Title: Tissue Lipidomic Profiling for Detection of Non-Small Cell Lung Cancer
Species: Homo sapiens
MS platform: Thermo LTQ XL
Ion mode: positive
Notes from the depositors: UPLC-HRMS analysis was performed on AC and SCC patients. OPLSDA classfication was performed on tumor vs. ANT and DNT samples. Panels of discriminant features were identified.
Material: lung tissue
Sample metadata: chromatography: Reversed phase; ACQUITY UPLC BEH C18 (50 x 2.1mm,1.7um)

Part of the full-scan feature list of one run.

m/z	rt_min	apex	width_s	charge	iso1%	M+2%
894.533	1.25	5.6e6	22	1	53	-
630.376	1.25	3.8e6	16	1	33	-
566.382	1.25	2.9e6	18	-	-	-
548.334	1.25	2.5e6	17	-	-	-
310.310	1.25	2.1e6	30	-	-	-
506.360	1.25	2.0e6	10	-	-	-
443.334	1.25	1.8e6	8	-	-	-
330.300	1.25	1.7e6	9	-	-	-
776.469	1.25	1.4e6	27	-	-	-
184.169	1.25	1.3e6	5	-	-	-
710.423	1.25	1.2e6	13	-	-	-
144.982	1.25	1.0e6	19	-	-	-
565.313	1.25	9.9e5	6	-	-	-
789.473	1.25	8.4e5	10	-	-	-
937.547	1.25	8.3e5	7	-	-	-
245.226	1.27	3.8e6	12	-	-	-
620.356	1.27	3.3e6	21	1	36	-
394.352	1.27	2.6e6	9	-	-	-
504.404	1.27	1.8e6	10	-	-	-
766.448	1.27	1.5e6	13	-	-	-
564.330	1.29	2.9e6	22	-	-	-
513.318	1.31	4.6e6	12	1	32	-
624.349	1.31	4.2e6	13	1	31	-
699.370	1.31	3.1e6	13	1	42	-
610.334	1.31	2.6e6	17	1	33	-
468.308	1.31	2.4e6	11	-	-	-
439.341	1.31	2.3e6	16	-	-	-
440.373	1.31	1.9e6	21	-	-	-
628.498	1.31	1.3e6	12	-	-	-
752.433	1.31	9.2e5	8	-	-	-
745.483	1.31	9.0e5	13	-	-	-
734.458	1.35	4.2e6	31	-	-	-
440.315	1.35	3.5e6	12	1	28	-
696.444	1.35	3.4e6	11	1	47	31
495.308	1.35	3.3e6	11	-	-	-
877.526	1.35	2.9e6	30	-	-	-
630.412	1.35	2.7e6	11	1	35	-
902.538	1.35	2.6e6	43	1	54	-
666.359	1.35	1.3e6	28	-	-	-
151.061	1.35	1.3e6	217	-	-	-
874.506	1.35	1.2e6	40	-	-	-
803.525	1.35	1.0e6	53	-	-	-
428.343	1.35	9.8e5	11	-	-	-
633.395	1.35	7.7e5	6	-	-	-
728.412	1.35	7.6e5	10	-	-	-
102.128	1.35	7.1e5	10	-	-	-
588.366	1.38	7.4e6	13	1	34	-
746.459	1.38	7.2e6	11	1	38	-
694.428	1.38	6.5e6	11	1	36	-
608.427	1.38	5.2e6	9	1	34	-
644.428	1.38	5.1e6	10	1	42	-
750.454	1.38	4.2e6	22	1	40	-
760.474	1.38	4.1e6	12	1	40	24
886.543	1.38	3.8e6	60	1	50	-
790.485	1.38	2.9e6	21	1	35	-
540.447	1.38	2.5e6	11	-	-	-
772.475	1.38	2.3e6	16	1	40	-
656.392	1.38	2.2e6	23	-	-	-
858.511	1.38	2.1e6	34	1	54	-
693.451	1.38	2.0e6	36	-	-	-
884.527	1.38	1.8e6	32	-	-	-
852.486	1.38	1.8e6	21	-	-	-
860.489	1.38	1.8e6	52	-	-	-
668.413	1.38	1.4e6	13	-	-	-
834.475	1.38	1.3e6	31	-	-	-
477.297	1.38	1.2e6	9	-	-	-
408.293	1.38	1.2e6	18	-	-	-
842.479	1.38	1.2e6	45	-	-	-
576.366	1.38	1.0e6	11	-	-	-
618.413	1.38	9.8e5	9	-	-	-
604.361	1.40	8.0e6	16	1	34	-
844.532	1.40	7.3e6	36	-	-	-
336.326	1.40	6.9e6	10	1	22	-
652.381	1.40	6.0e6	11	1	30	-
632.428	1.40	4.5e6	13	1	41	-
644.391	1.40	2.9e6	28	1	36	-
584.472	1.40	1.7e6	12	-	-	-
736.473	1.40	1.4e6	21	-	-	-
369.384	1.40	1.4e6	11	-	-	-
357.311	1.40	1.4e6	10	-	-	-
756.479	1.40	1.1e6	43	-	-	-
824.507	1.40	1.1e6	21	-	-	-
488.409	1.40	8.2e5	11	-	-	-
268.263	1.40	8.2e5	10	-	-	-
329.284	1.42	7.9e6	9	1	23	-
818.480	1.42	2.8e6	37	1	44	-
370.368	1.42	2.8e6	11	-	-	-
496.420	1.42	2.3e6	15	-	-	-
765.416	1.42	1.7e6	10	-	-	-
808.569	1.42	1.3e6	8	-	-	-
620.428	1.42	1.3e6	21	-	-	-
610.408	1.42	1.3e6	23	-	-	-
369.276	1.42	1.2e6	5	-	-	-
554.176	1.42	1.1e6	5	-	-	-
838.545	1.42	1.1e6	8	-	-	-
836.490	1.44	2.8e6	29	1	53	-
452.394	1.44	1.7e6	14	-	-	-
311.273	1.44	1.5e6	7	-	-	-
878.501	1.44	1.4e6	31	-	-	-
578.477	1.44	1.3e6	10	-	-	-
